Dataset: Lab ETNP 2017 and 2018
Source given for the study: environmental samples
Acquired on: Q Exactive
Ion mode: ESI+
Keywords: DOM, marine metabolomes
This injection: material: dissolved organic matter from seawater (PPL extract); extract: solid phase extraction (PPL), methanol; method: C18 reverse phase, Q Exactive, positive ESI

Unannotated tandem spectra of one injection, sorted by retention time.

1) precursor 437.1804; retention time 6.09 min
S [over 50%]: 437.1847
M [15 to 50%]: 355.1543, 401.1559, 419.1698, 313.1436, 327.1596, 373.1635, 119.0856, 391.1779, 267.1378, 295.1334, 285.1487, 173.0963, 359.1495
W [up to 15%]: 187.1126, 107.0856, 299.1286, 225.1290, 331.1540, 243.1388, 135.0802, 189.0914

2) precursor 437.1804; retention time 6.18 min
S [over 50%]: 437.1857
M [15 to 50%]: 419.1655, 373.1646, 401.1543, 355.1544, 313.1441, 359.1491, 327.1598, 391.1738
W [up to 15%]: 173.0968, 285.1490, 341.1383, 355.1920, 191.1071, 183.1179, 161.0962, 211.1122, 281.1536, 345.1702, 377.1547, 133.1016, 121.1011

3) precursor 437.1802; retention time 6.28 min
S [over 50%]: 437.1854
M [15 to 50%]: 373.1649, 327.1589, 419.1657, 401.1529, 295.1326, 161.0963, 359.1470, 313.1440, 355.1523, 211.1132, 391.1764, 95.0853, 107.0856, 281.1536, 109.0649, 341.1380, 253.1229
W [up to 15%]: 355.1917, 271.1333, 285.1492, 225.1277

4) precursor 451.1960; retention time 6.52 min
S [over 50%]: 387.1807, 415.1731, 159.1168, 119.0857, 369.1695, 157.1008, 109.0648, 327.1583, 135.0806, 105.0699, 433.1886, 225.1277, 331.1536, 281.1538, 355.1536, 121.1013, 257.1171, 309.1478, 267.1382, 253.1218, 161.0965, 405.1917

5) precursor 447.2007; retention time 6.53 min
S [over 50%]: 447.2061
M [15 to 50%]: 429.1952, 401.1985, 383.1857, 365.1747, 429.1490
W [up to 15%]: 341.1750, 309.1489, 337.1791, 161.0960, 157.1012, 95.0491, 145.1012, 123.0806, 223.1122, 171.1170, 119.0858, 93.0701, 105.0699, 215.1073, 143.0857, 267.1387

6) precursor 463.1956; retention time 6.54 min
S [over 50%]: 445.1823, 427.1750, 399.1810, 353.1755, 121.0650, 417.1918, 133.1011, 159.1167, 311.1640, 339.1615, 173.0966, 279.1378, 123.0803, 109.0650, 403.1770, 325.1798, 171.1170
M [15 to 50%]: 159.0806, 169.1010, 121.1013, 161.0962, 147.0801

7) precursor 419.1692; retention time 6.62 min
S [over 50%]: 419.1672
W [up to 15%]: 401.1516, 401.2061, 355.1915, 267.1372, 327.1582, 145.1015, 373.1611, 387.1405, 157.1018, 383.1893, 173.0959, 309.1471, 355.1530, 109.0646, 107.0854, 373.2018, 341.1372, 133.1014, 159.1167, 313.1418, 309.1838

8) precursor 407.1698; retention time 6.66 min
S [over 50%]: 407.1674
M [15 to 50%]: 389.1546, 361.1637, 343.1535, 325.1797
W [up to 15%]: 343.1911, 371.1858, 389.1964, 329.1377, 315.1583, 371.1483, 283.1666, 375.1401, 107.0855, 157.1015, 283.1369, 301.1432, 269.1175, 297.1484, 119.0854, 325.1423, 185.0965

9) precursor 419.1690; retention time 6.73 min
S [over 50%]: 419.1662
W [up to 15%]: 401.1507, 401.2041, 355.1906, 373.2057, 327.1580, 383.1872, 341.1743, 355.1522, 337.1790, 227.1063, 295.1688, 357.1664, 267.1371, 109.0645, 387.1424, 373.1627, 239.1422, 309.1479, 173.0956, 209.1317, 253.1219

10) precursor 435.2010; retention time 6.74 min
S [over 50%]: 435.2063
M [15 to 50%]: 417.1959, 371.1862, 353.1763, 107.0855, 95.0856, 119.0857, 399.1832, 173.0956, 329.1747, 255.1383, 325.1797, 357.1708, 269.1540, 325.1442, 417.1505, 283.1695, 121.1013, 157.1011, 205.1229, 311.1649, 371.1477

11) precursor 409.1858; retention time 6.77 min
S [over 50%]: 391.1747, 345.1697, 373.1634, 331.1544, 285.1488, 107.0856, 229.1227, 299.1644, 313.1440, 363.1807, 327.1599, 243.1382, 121.1014, 267.1380
M [15 to 50%]: 119.0860, 303.1594, 374.1662, 239.1442, 187.1118, 201.1284, 211.1124, 135.0809

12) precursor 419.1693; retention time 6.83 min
S [over 50%]: 419.1653
W [up to 15%]: 401.1507, 401.1954, 383.1864, 295.1309, 355.1915, 355.1528, 327.1560, 313.1414, 375.1764, 253.1213, 373.1624, 281.1519, 387.1413, 383.1450, 183.1161, 309.1830, 359.1836, 255.1376, 105.0696, 337.1791, 107.0851

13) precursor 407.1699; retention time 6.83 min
S [over 50%]: 407.1676
M [15 to 50%]: 389.1547, 361.1648, 371.1881
W [up to 15%]: 389.2039, 329.1379, 283.1333, 343.1570, 343.1889, 297.1487, 315.1594, 375.1425, 325.1804, 109.0650, 371.1461, 157.1013, 255.1378, 283.1694, 241.1222, 353.1725, 215.1080, 173.0958

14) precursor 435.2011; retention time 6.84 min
S [over 50%]: 435.2054
M [15 to 50%]: 417.1964, 371.1862, 353.1752, 357.1693, 399.1786, 325.1808, 107.0857, 229.1225, 133.1014, 145.1012, 389.1970, 119.0857, 81.0701, 123.0806, 293.1537, 173.0956, 329.1755, 311.1655, 269.1534, 417.1467, 85.0650

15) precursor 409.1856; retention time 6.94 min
S [over 50%]: 391.1720, 345.1700, 373.1646, 313.1443, 285.1482, 109.0649
M [15 to 50%]: 327.1594, 331.1547, 107.0856, 359.1488, 363.1805, 271.1330, 299.1645, 267.1378, 157.1014, 295.1327, 145.1014, 161.0965, 95.0856, 159.1172, 374.1669, 123.0804

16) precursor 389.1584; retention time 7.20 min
S [over 50%]: 389.1575
M [15 to 50%]: 371.1887
W [up to 15%]: 353.1757, 371.1444, 325.1801, 343.1898, 343.1557, 107.0852, 269.1543, 283.1707, 297.1494, 157.1015, 325.1432, 171.1168, 229.1223, 237.1277, 311.1270, 147.0805, 187.1126, 105.0700, 211.1121, 211.1481

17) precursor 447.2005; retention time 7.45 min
S [over 50%]: 447.2065
M [15 to 50%]: 429.1859
W [up to 15%]: 411.1776, 119.0858, 107.0857, 161.0966, 95.0855, 411.2196, 157.1017, 401.1965, 109.0648, 123.0805, 133.1012, 383.1846, 145.1013, 295.1702, 159.1170, 135.0809, 365.2127, 185.1328, 351.1965, 355.1907

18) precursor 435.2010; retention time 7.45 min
S [over 50%]: 417.1892, 107.0856, 357.1707, 311.1641, 371.1867, 159.1171, 399.1783, 95.0856, 173.0964, 145.1014, 133.1014, 135.0803, 171.1165, 109.0652, 255.1383, 121.1013
M [15 to 50%]: 339.1586, 399.2180, 329.1752, 203.1063, 177.0912, 243.1389

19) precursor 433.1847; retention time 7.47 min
S [over 50%]: 433.1833
W [up to 15%]: 415.1731, 415.2223, 119.0854, 369.1692, 159.1168, 107.0855, 387.1788, 397.2024, 109.0648, 121.1013, 401.1582, 171.1173, 109.1012, 281.1538, 351.1960, 199.1123, 397.1620, 309.1849, 135.0807, 271.1315, 229.1225

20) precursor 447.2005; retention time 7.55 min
S [over 50%]: 447.2060
M [15 to 50%]: 429.1885
W [up to 15%]: 95.0855, 157.1015, 415.1761, 173.0970, 185.1334, 121.1012, 159.1171, 401.1961, 119.0858, 387.1804, 383.2229, 281.1532, 327.1590, 107.0857, 105.0701, 175.1122, 411.1772, 207.1173, 351.1573, 365.2111

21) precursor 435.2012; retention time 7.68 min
S [over 50%]: 435.2070
M [15 to 50%]: 417.1857, 389.1959, 107.0858, 133.1015
W [up to 15%]: 95.0856, 159.1172, 119.0856, 403.1747, 109.0650, 357.1693, 399.1813, 135.0808, 157.1014, 329.1744, 145.1013, 149.0966, 121.1013, 371.1854, 123.0806, 269.1537, 171.1168

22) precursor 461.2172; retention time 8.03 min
S [over 50%]: 461.2209
W [up to 15%]: 145.1016, 133.1018, 109.1016, 135.0810, 105.0702, 109.0648, 161.0963, 121.1019, 91.0546, 135.1174, 175.1122, 83.0494, 183.1179, 119.0860, 229.1226, 157.1015, 337.1816, 107.0857, 147.1170, 199.1119, 281.1532

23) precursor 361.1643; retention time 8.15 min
S [over 50%]: 361.1625
M [15 to 50%]: 343.1877, 343.1548, 315.1594, 283.1701
W [up to 15%]: 297.1848, 255.1373, 269.1538, 241.1228, 157.1014, 315.1961, 301.1434, 171.1174, 283.1337, 159.1171, 325.1811, 95.0856, 209.1331, 145.1015, 199.1484, 297.1482, 119.0859

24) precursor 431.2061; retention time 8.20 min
S [over 50%]: 431.2105
M [15 to 50%]: 413.1942
W [up to 15%]: 119.0856, 95.0857, 112.0760, 367.1910, 96.0808, 107.0852, 109.1014, 183.1172, 145.1013, 133.1015, 109.0650, 123.0809, 185.1326, 157.1017, 367.2297, 131.0860, 161.0963, 171.1169, 201.0920, 223.1483

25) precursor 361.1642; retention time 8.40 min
S [over 50%]: 361.1623
M [15 to 50%]: 343.1904, 297.1851, 192.0870, 315.1592, 283.1696, 251.0724, 269.1542, 171.1171, 241.1223, 157.1014, 301.1803, 343.1532, 297.1490
W [up to 15%]: 119.0855, 231.9951, 301.1432, 183.1173, 107.0856, 193.0892, 199.1116, 109.0648

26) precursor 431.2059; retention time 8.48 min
S [over 50%]: 431.2106
W [up to 15%]: 190.1601, 413.1957, 95.0859, 107.0858, 109.0651, 123.0809, 197.1331, 395.2234, 367.1900, 119.0861, 171.1165, 161.0965, 121.0655, 159.1176, 371.1851, 367.2296, 121.1017, 95.0497, 147.1173, 179.1067, 335.1643

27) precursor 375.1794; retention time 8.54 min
S [over 50%]: 375.1781
W [up to 15%]: 357.1700, 329.1743, 331.1889, 357.2072, 119.0855, 297.1488, 311.2002, 311.1636, 269.1534, 283.1699, 329.2119, 171.1170, 159.1173, 255.1377, 95.0855, 157.1017, 133.1015, 339.1963, 161.0959, 251.1443, 227.1436

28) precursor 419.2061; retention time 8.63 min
S [over 50%]: 419.2115
M [15 to 50%]: 401.1948, 383.1840, 95.0857, 355.1899, 107.0854
W [up to 15%]: 373.1996, 135.0804, 171.1171, 401.2368, 383.2244, 267.1375, 197.1320, 341.1739, 281.1539, 109.0648, 195.1168, 145.1013, 93.0699, 295.1692, 209.1334, 387.1817

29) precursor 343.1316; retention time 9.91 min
S [over 50%]: 343.1324
W [up to 15%]: 297.1855, 325.1800, 81.0702, 121.1016, 183.1172, 109.1012, 159.1171, 95.0161, 145.1014, 325.2172, 123.0807, 157.1014, 241.1219, 209.1325, 283.1685, 95.0857, 93.0701, 119.0855, 265.1588, 169.1014, 133.1016

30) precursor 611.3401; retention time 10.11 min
S [over 50%]: 611.3452
W [up to 15%]: 409.2199, 423.2363, 225.1099, 125.0963, 135.0802, 97.1013, 95.0497, 451.2328, 155.0712, 109.0654, 469.6731
